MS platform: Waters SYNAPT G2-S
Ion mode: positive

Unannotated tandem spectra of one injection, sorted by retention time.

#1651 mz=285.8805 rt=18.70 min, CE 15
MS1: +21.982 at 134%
peak_mz <- c(100.068, 106.049, 126.011, 128.002, 128.872, 134.046, 136.877, 152.875, 175.880, 209.869, 209.874, 210.868, 210.874, 210.906, 211.881, 211.891, 212.870, 227.888, 230.879, 233.887, 241.874, 250.894)
intensity <- c(25, 12, 22, 12, 17, 13, 17, 11, 20, 64, 100, 11, 22, 11, 12, 14, 41, 35, 20, 11, 12, 16)

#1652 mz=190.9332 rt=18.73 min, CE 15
peak_mz <- c(168.924)
intensity <- c(100)

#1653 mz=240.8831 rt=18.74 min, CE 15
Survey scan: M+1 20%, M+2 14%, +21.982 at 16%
peak_mz <- c(160.916, 161.173)
intensity <- c(100, 88)

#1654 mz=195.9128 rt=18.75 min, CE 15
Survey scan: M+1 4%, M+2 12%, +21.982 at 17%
peak_mz <- c(149.905)
intensity <- c(100)

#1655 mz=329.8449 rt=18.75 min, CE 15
peak_mz <- c(114.966, 118.974, 167.847, 186.846, 194.873, 194.881, 207.826, 207.839, 218.854, 230.834, 232.824, 241.850, 244.878, 245.893, 249.827, 249.834, 250.818, 250.831, 250.841, 270.844, 273.806, 287.852)
intensity <- c(46, 32, 30, 31, 40, 43, 36, 47, 43, 50, 42, 36, 67, 38, 100, 37, 36, 31, 38, 41, 32, 38)

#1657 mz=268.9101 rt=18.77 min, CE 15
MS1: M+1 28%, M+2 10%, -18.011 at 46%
peak_mz <- c(111.841, 136.061, 139.865, 150.917, 155.160, 160.882, 178.927, 186.147, 187.853, 190.897, 192.872, 194.921, 199.873, 203.235, 205.214, 206.978, 209.868, 209.879, 210.883, 212.875, 226.780, 240.040)
intensity <- c(24, 26, 29, 22, 37, 56, 22, 41, 35, 24, 35, 32, 47, 49, 32, 28, 25, 49, 100, 26, 22, 25)

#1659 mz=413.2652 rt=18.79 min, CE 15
peak_mz <- c(163.945, 214.927, 230.980, 242.871, 262.810, 265.810, 267.813, 283.844, 286.895, 302.819, 308.819, 316.821, 322.789, 324.827, 326.797, 327.812, 349.804, 352.951, 367.806, 373.821, 413.260, 413.267)
intensity <- c(28, 36, 25, 29, 35, 100, 34, 30, 44, 26, 31, 30, 31, 42, 36, 27, 24, 34, 31, 45, 28, 45)

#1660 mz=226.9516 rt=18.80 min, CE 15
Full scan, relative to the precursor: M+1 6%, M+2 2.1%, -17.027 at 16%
peak_mz <- c(132.904, 149.909, 150.911, 168.925, 185.883, 196.187)
intensity <- c(44, 100, 44, 68, 56, 44)

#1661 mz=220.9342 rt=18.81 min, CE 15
peak_mz <- c(111.893, 112.903, 118.909, 133.909, 151.925, 164.960)
intensity <- c(50, 100, 56, 88, 65, 62)

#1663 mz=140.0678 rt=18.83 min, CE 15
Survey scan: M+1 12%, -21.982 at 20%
peak_mz <- c(111.809)
intensity <- c(100)

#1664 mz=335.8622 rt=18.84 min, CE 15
peak_mz <- c(132.903, 156.888, 171.857, 172.866, 180.900, 188.826, 188.846, 188.864, 188.872, 196.936, 198.838, 198.911, 206.901, 206.908, 208.854, 221.852, 240.880, 258.841, 260.898, 275.844, 312.113, 333.684)
intensity <- c(53, 34, 30, 33, 89, 39, 33, 45, 37, 40, 46, 36, 41, 34, 56, 34, 41, 100, 44, 36, 54, 69)

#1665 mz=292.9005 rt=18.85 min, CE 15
peak_mz <- c(132.904, 146.132, 163.076, 168.929, 169.865, 178.906, 185.090, 189.888, 192.873, 193.883, 206.858, 206.898, 209.871, 216.849, 224.837, 224.909, 229.844, 233.866, 249.870, 255.879, 258.889, 269.832)
intensity <- c(58, 40, 47, 51, 91, 49, 41, 74, 49, 70, 81, 47, 49, 88, 79, 49, 40, 44, 56, 100, 44, 42)
